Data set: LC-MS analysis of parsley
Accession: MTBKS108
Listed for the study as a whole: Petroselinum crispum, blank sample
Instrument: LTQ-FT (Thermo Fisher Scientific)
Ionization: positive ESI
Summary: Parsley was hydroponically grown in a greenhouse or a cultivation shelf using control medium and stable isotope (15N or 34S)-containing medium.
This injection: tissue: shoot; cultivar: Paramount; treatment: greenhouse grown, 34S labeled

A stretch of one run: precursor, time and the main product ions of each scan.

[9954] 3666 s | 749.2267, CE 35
<pre>
271.0548: 999
519.1674: 558
731.1241: 80
501.2125: 78
615.3265: 59
432.9872: 54
663.1550: 52
586.3326: 40
475.2328: 21
</pre>

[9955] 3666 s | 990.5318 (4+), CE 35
<pre>
1069.3806: 999
1119.4565: 753
1204.0042: 667
1070.2891: 574
906.2074: 562
1204.8125: 340
910.5615: 332
1118.5006: 312
909.7777: 300
803.8804: 291
1359.0736: 246
860.2987: 224
1071.5139: 220
1068.3187: 193
1175.8964: 192
861.3245: 184
1358.4603: 169
776.1863: 165
907.0315: 163
1202.9746: 147
1240.6866: 139
775.2108: 137
1175.0327: 119
1359.7147: 112
1222.3674: 105
911.4570: 87
726.4028: 85
1242.4407: 81
620.6564: 79
1241.4481: 77
828.2604: 73
746.1810: 67
995.7936: 60
1253.4619: 58
791.9573: 57
1141.3784: 57
</pre>

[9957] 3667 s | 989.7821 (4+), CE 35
<pre>
1068.4114: 999
1203.5244: 827
905.3595: 732
1069.3708: 699
1117.8176: 647
909.6946: 507
1118.7561: 403
1202.4172: 399
1358.3511: 309
906.3173: 304
1357.3804: 281
910.5179: 256
775.3126: 218
860.4534: 209
1174.9463: 202
1070.7076: 172
908.8694: 168
1174.1438: 159
859.6614: 155
1240.4990: 147
1238.3718: 125
620.3443: 122
1067.4014: 121
803.3395: 105
861.4772: 97
1119.7595: 90
804.2122: 89
774.6456: 86
1175.7325: 84
1241.5382: 81
938.8702: 80
745.1427: 78
938.2660: 78
1221.8148: 75
1252.1567: 71
1028.3728: 63
</pre>

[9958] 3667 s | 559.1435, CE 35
<pre>
540.9419: 999
478.1770: 305
523.7033: 259
347.0569: 215
541.5933: 164
352.3438: 153
477.3939: 145
413.0929: 137
292.9166: 134
310.7764: 134
537.3352: 115
412.2553: 101
468.7020: 98
418.3964: 89
299.1561: 85
491.3422: 84
522.3787: 80
368.2454: 78
544.1202: 75
496.1160: 72
248.8184: 69
415.5103: 69
515.1990: 66
317.1722: 64
501.2405: 64
231.2429: 63
463.0914: 63
461.4698: 63
488.2302: 61
550.3277: 60
424.9285: 60
265.2605: 57
547.8314: 57
263.1561: 55
256.8255: 55
324.9324: 55
</pre>

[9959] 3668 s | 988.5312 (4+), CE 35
<pre>
1067.9965: 999
1201.8269: 745
904.4562: 570
1067.1865: 527
908.6516: 499
1116.6072: 361
774.5878: 330
1174.1125: 310
826.5182: 302
905.3268: 300
1356.8444: 266
970.1611: 228
899.9873: 220
974.9841: 219
841.7256: 200
802.9431: 198
1118.5074: 196
1117.2651: 190
1202.7993: 187
933.0657: 167
1173.2622: 164
909.4680: 155
570.3281: 142
941.8087: 136
910.2672: 128
1139.3513: 122
808.5027: 109
744.9536: 108
595.9620: 105
1331.8978: 103
1238.1379: 103
929.0775: 100
466.6833: 99
1220.4058: 98
1463.6062: 97
1238.8030: 96
</pre>

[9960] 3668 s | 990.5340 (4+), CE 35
<pre>
1069.7290: 999
1118.8755: 825
906.5907: 801
1069.1287: 759
1204.4235: 664
909.7495: 639
1203.7808: 452
910.7543: 368
775.8655: 334
1119.7615: 332
804.2417: 318
1068.3796: 310
1175.4445: 309
860.5684: 298
1240.5188: 257
1070.8909: 253
1358.7587: 227
861.2767: 203
1203.1414: 199
1174.5276: 192
1359.9348: 180
1117.8442: 172
1205.3021: 148
1241.5486: 125
905.8413: 125
1071.7292: 120
1358.0660: 118
1223.2491: 109
1176.1824: 109
1242.4709: 103
1253.3040: 85
939.5198: 70
1028.4993: 69
976.8496: 68
911.9052: 63
571.1881: 60
</pre>

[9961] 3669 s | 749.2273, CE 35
<pre>
271.1609: 999
519.0836: 637
663.1507: 78
433.0928: 54
501.4381: 42
615.4156: 39
731.3060: 28
738.7357: 23
</pre>

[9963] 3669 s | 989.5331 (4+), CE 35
<pre>
1117.4624: 999
1202.8719: 930
1068.8712: 903
905.7223: 835
1068.2371: 804
1203.6117: 638
1118.3177: 608
1067.5298: 573
910.0237: 551
905.0107: 490
1357.7540: 481
909.0345: 459
1240.4501: 363
1202.0350: 341
1069.6958: 331
1356.9916: 299
774.9620: 291
1174.1841: 278
859.4642: 274
1070.6658: 260
860.2526: 258
1175.1101: 224
860.9628: 199
774.1638: 187
802.9513: 187
1358.5923: 185
1204.5110: 173
1119.1846: 154
1220.5120: 143
1241.2062: 143
1222.4025: 139
1239.6987: 131
803.9061: 110
791.4257: 110
1238.0840: 108
1252.3855: 101
</pre>

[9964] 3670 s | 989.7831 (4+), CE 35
<pre>
1068.4508: 999
1202.7975: 747
1069.3921: 695
1118.3372: 621
905.9392: 617
1117.3998: 585
1203.6249: 555
910.1738: 449
1358.2366: 318
909.4961: 284
905.1400: 260
1067.6042: 257
860.2664: 254
775.2814: 251
1357.4122: 241
1174.0667: 239
908.7552: 226
1204.4138: 220
1119.1052: 213
1240.3864: 213
803.1564: 153
803.8250: 144
1175.4934: 138
774.5247: 126
859.3163: 124
620.5781: 124
1201.9402: 119
1359.0846: 119
1239.5311: 117
1070.5052: 115
804.4286: 109
861.1549: 109
1241.4258: 108
1174.7939: 106
1238.2476: 103
725.3599: 101
</pre>

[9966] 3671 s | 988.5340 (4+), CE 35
<pre>
1116.8127: 999
1067.4209: 960
904.6354: 646
859.4547: 570
908.7628: 565
1202.3394: 484
1201.7345: 409
1356.3359: 327
1238.4485: 250
905.2997: 234
1357.3046: 187
1173.1807: 175
1069.9460: 163
850.5487: 163
743.4271: 145
909.4335: 144
774.4841: 142
1074.4784: 137
1239.5405: 136
1141.2238: 126
1068.2664: 115
1182.5618: 111
1157.3120: 107
803.1313: 107
906.7450: 105
862.5439: 105
805.1432: 104
834.8480: 94
808.2988: 93
782.3157: 90
715.5561: 89
579.3558: 88
860.4790: 88
754.5691: 87
1170.5488: 81
936.6750: 78
</pre>

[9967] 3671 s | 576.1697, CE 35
<pre>
494.4676: 999
395.0477: 926
495.2543: 774
557.6623: 258
558.5439: 172
429.9074: 98
496.0028: 94
255.1457: 85
413.0622: 72
371.1807: 57
323.8700: 54
427.3114: 46
510.8412: 45
209.1192: 43
498.3522: 42
531.4075: 42
422.0512: 40
501.1940: 40
540.4464: 39
461.3665: 37
375.1928: 34
508.3351: 33
555.9828: 32
202.9654: 30
541.2411: 30
359.1506: 28
513.0292: 28
345.1935: 26
496.7928: 25
470.9272: 24
241.0341: 24
457.4654: 24
310.3134: 23
414.1575: 23
523.0787: 23
381.2078: 22
</pre>

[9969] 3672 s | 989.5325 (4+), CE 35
<pre>
1202.8269: 999
1068.6737: 861
1067.7935: 846
905.6631: 684
909.9596: 651
1118.2791: 634
1203.6792: 474
1117.5278: 404
1357.5155: 394
1174.1343: 359
859.5178: 296
1069.6909: 270
774.3962: 258
908.8717: 245
904.9176: 245
1201.9449: 238
1358.5038: 208
1116.9180: 193
1240.5081: 193
1175.0740: 191
803.9098: 188
1239.4253: 171
803.1251: 170
1356.5266: 165
775.2286: 164
860.4493: 163
1238.3628: 158
908.2102: 146
1119.1178: 130
620.8436: 112
938.5249: 107
1252.1249: 104
1070.5869: 92
1119.9153: 92
744.1974: 88
1204.3887: 85
</pre>

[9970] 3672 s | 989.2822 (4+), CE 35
<pre>
1068.2607: 999
1117.6924: 540
905.3833: 529
1202.2321: 448
1203.1289: 438
1357.4370: 366
909.0048: 363
1067.3292: 351
909.8363: 171
859.4796: 166
1116.7357: 166
803.4839: 157
775.0754: 132
1240.4677: 124
860.3890: 121
1238.3362: 114
1118.6833: 106
1173.4706: 100
904.6179: 96
774.2853: 92
1358.1732: 86
1356.3973: 82
1222.5803: 79
910.8069: 78
1119.5413: 76
802.7318: 76
1070.2273: 69
1069.3783: 63
1174.3202: 61
1239.5175: 57
1141.5963: 53
725.7684: 52
1139.3518: 51
1071.3328: 49
1175.2300: 49
743.2645: 46
</pre>

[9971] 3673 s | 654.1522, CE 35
<pre>
205.0138: 999
368.0432: 661
288.0398: 607
367.0820: 511
206.0982: 452
287.0170: 452
271.1282: 438
636.1430: 328
272.1614: 253
522.2161: 196
273.2636: 196
618.1099: 195
330.0765: 184
441.1324: 151
329.2401: 126
521.2621: 112
396.2390: 103
577.9637: 86
594.5063: 83
519.2411: 80
450.2524: 74
520.2906: 74
394.8178: 67
293.1455: 64
436.0530: 61
620.6812: 57
628.3692: 55
404.2565: 55
428.2122: 55
559.4949: 54
468.5627: 54
255.2262: 53
274.0255: 51
635.0267: 51
363.1697: 49
439.4486: 47
</pre>

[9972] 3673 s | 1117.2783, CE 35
<pre>
705.1107: 999
1018.8105: 450
649.0775: 317
697.1019: 282
859.7931: 262
706.0098: 217
1056.2395: 152
640.8586: 150
803.6496: 138
1019.7476: 131
648.3387: 128
967.5020: 110
888.8197: 92
635.5847: 89
1052.2344: 85
775.4023: 83
1094.4692: 80
860.4272: 76
681.5572: 76
526.4230: 65
852.6713: 63
915.7255: 62
674.8116: 59
689.5555: 59
473.2491: 56
744.3708: 56
777.1309: 56
1000.9399: 53
555.5217: 51
662.6331: 50
461.7032: 49
631.4456: 47
1073.6115: 47
691.7050: 47
954.3884: 47
936.4762: 46
</pre>

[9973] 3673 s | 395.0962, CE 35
<pre>
146.9406: 999
377.2080: 296
231.1125: 206
291.1248: 88
376.4408: 73
273.3071: 48
164.9912: 43
127.0344: 24
</pre>

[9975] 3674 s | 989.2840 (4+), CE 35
<pre>
1067.9653: 999
1068.7510: 750
1117.7252: 737
1202.8635: 733
908.9955: 592
905.0892: 557
1173.8977: 463
1201.9912: 403
1116.7872: 375
910.0078: 369
1357.8749: 368
860.0090: 348
1356.9584: 301
1067.0128: 287
1238.3361: 202
1118.7233: 188
905.8679: 171
1174.7159: 165
1070.2223: 162
774.9333: 151
1240.4377: 113
859.1895: 102
803.5911: 100
826.4060: 93
802.7646: 88
620.5734: 87
938.3439: 78
1203.7905: 77
1070.9192: 76
1252.5684: 64
579.5346: 64
725.3039: 63
774.1500: 62
1358.7826: 56
743.3126: 55
1239.4873: 54
</pre>

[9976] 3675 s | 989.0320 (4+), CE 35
<pre>
1068.1863: 999
1117.8314: 868
1202.8262: 848
1067.2373: 759
909.2013: 738
1201.9293: 581
1116.9583: 574
859.8646: 514
1357.1812: 433
904.6268: 409
1174.2372: 326
910.0549: 276
905.4270: 263
1357.9446: 219
803.9558: 196
775.1920: 173
1238.5452: 157
1070.1650: 149
1026.3618: 143
1173.2181: 136
774.5565: 125
802.6083: 119
1240.6460: 116
619.7086: 112
1356.3617: 103
1175.0020: 86
933.1938: 75
570.0903: 75
1605.2594: 72
1204.1755: 71
745.1074: 67
743.3134: 65
1070.9969: 59
1118.7653: 58
1074.4779: 57
692.4607: 57
</pre>

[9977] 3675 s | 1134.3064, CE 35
<pre>
958.4816: 999
1068.5996: 837
909.9492: 800
631.5029: 488
684.2032: 473
1116.7234: 397
1074.4187: 380
1004.2996: 320
971.4525: 272
601.1755: 258
878.0488: 257
611.8920: 242
1088.6594: 231
1102.2571: 227
1015.2682: 211
892.8108: 211
</pre>

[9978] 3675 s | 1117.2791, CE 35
<pre>
705.0446: 999
1019.0745: 804
648.2521: 612
649.3330: 556
859.8458: 419
640.0198: 259
705.9768: 180
535.4633: 177
860.6036: 168
998.5851: 125
1055.6372: 110
618.4410: 106
687.5964: 102
696.3475: 102
1096.2130: 101
634.4799: 98
1020.1984: 95
737.3948: 89
563.2696: 84
635.1005: 82
630.3789: 75
746.1720: 75
970.8562: 65
1052.8175: 62
617.3194: 59
797.6692: 56
686.5816: 56
542.1098: 53
1048.4246: 52
470.2456: 51
556.2444: 50
688.5206: 48
771.4569: 48
500.5209: 48
1094.7883: 48
853.3542: 47
</pre>

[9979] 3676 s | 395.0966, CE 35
<pre>
147.0615: 999
377.2673: 275
231.1176: 212
291.0792: 119
376.2644: 67
119.0251: 61
126.9154: 34
165.0484: 24
335.1539: 21
273.2563: 21
</pre>

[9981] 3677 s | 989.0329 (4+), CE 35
<pre>
1067.3879: 999
1202.7983: 911
1068.4036: 901
1117.7042: 883
1201.8820: 751
908.8848: 747
1116.9368: 656
904.7117: 649
905.4858: 646
774.4282: 482
1238.3468: 430
1357.3887: 421
1173.6307: 389
909.8551: 362
1356.5531: 285
859.2518: 259
1239.5151: 253
1174.4998: 248
619.8696: 210
860.1929: 176
1240.5820: 144
743.1620: 125
1026.3368: 111
1070.2424: 104
970.0967: 102
804.0898: 102
775.6233: 84
1220.4816: 80
802.8019: 76
1119.1169: 71
610.5596: 70
1071.3660: 62
1175.1426: 61
1140.6256: 61
825.7341: 59
910.9894: 59
</pre>

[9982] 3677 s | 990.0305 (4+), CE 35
<pre>
1069.2808: 999
1203.8652: 829
1118.6687: 801
1202.9546: 773
905.7770: 555
1067.9690: 531
1358.1239: 473
1117.5731: 473
1068.6196: 418
909.1387: 381
910.6243: 368
860.5393: 350
775.4105: 338
906.3870: 319
1174.7456: 307
909.8419: 259
905.0876: 233
1359.0490: 211
1239.8997: 173
859.6166: 169
1070.2333: 163
1119.8021: 162
804.0569: 141
1222.4165: 132
1240.7864: 124
1357.2181: 123
1175.6748: 122
1204.8086: 117
774.4219: 90
745.3143: 86
1071.3737: 80
976.1866: 79
726.1231: 76
1241.6348: 73
1028.3804: 72
861.6423: 70
</pre>

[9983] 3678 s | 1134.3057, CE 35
<pre>
633.3796: 999
952.9569: 612
971.4338: 535
634.2359: 458
708.1284: 447
557.5020: 380
448.9708: 330
1098.8495: 213
825.7078: 112
</pre>

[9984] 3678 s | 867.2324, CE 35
<pre>
848.2856: 999
821.1805: 962
583.1567: 814
849.5244: 812
784.9482: 744
673.6586: 637
823.7361: 637
302.0701: 608
813.1420: 562
520.0688: 482
334.3123: 449
465.5342: 447
793.2985: 367
619.3527: 341
501.4547: 312
475.4059: 299
704.5983: 288
795.3007: 260
504.0386: 234
830.6047: 207
</pre>

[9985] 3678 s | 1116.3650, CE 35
<pre>
705.1219: 999
1018.4561: 836
648.3980: 634
582.9713: 279
859.6692: 252
1055.6741: 220
618.1526: 213
846.0022: 158
696.7224: 126
795.9547: 124
671.8223: 108
1035.5078: 105
681.0072: 103
727.4279: 100
585.4879: 96
1102.6418: 93
682.3647: 91
647.3915: 89
868.2345: 81
948.2776: 81
639.5899: 74
830.6320: 68
660.7194: 64
745.3644: 61
756.5272: 59
1099.3378: 54
782.1149: 53
797.3770: 51
1019.1665: 50
915.8485: 50
669.5133: 48
949.6289: 48
653.2736: 48
987.7683: 40
526.9023: 40
1000.3507: 37
</pre>

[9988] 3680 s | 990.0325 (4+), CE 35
<pre>
1069.3218: 999
1068.3855: 895
905.9084: 690
1118.7927: 673
1203.6042: 584
1117.7892: 565
909.6846: 564
1358.3641: 425
910.4930: 420
1204.3760: 375
1357.5454: 267
1202.9802: 266
1240.4017: 263
1174.8750: 262
860.6146: 239
775.3300: 210
1202.3766: 190
904.9275: 186
859.7194: 160
1241.5070: 139
1070.8376: 135
803.8247: 128
906.7797: 114
1359.2406: 111
861.3698: 108
774.6555: 107
1070.0459: 105
802.8927: 97
745.2040: 95
1222.3710: 92
775.9899: 83
938.6241: 83
1119.7217: 73
1120.3916: 73
1239.2808: 71
1139.4307: 69
</pre>

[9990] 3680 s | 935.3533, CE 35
<pre>
519.0943: 999
271.0394: 442
917.2368: 248
669.4122: 97
433.0122: 90
687.3067: 82
651.1931: 36
501.2753: 31
313.0580: 29
377.2056: 27
891.4202: 24
629.3109: 23
475.3292: 21
</pre>

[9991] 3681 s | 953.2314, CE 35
<pre>
936.3217: 999
395.1030: 978
910.7044: 944
789.9145: 597
391.3827: 543
542.0467: 500
571.8679: 463
850.3804: 385
432.2181: 363
937.2896: 345
762.0837: 307
395.9573: 307
796.4070: 291
614.1149: 288
691.4821: 270
435.2402: 268
790.6443: 268
606.7671: 210
747.3954: 210
759.1018: 210
418.1536: 190
909.6525: 190
935.4606: 171
774.2858: 170
270.8929: 151
</pre>

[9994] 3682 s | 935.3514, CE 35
<pre>
519.0681: 999
271.1381: 553
917.2256: 236
687.3401: 111
669.2814: 96
433.0001: 67
629.3376: 40
313.1650: 34
327.2249: 31
899.2838: 25
474.9801: 23
</pre>
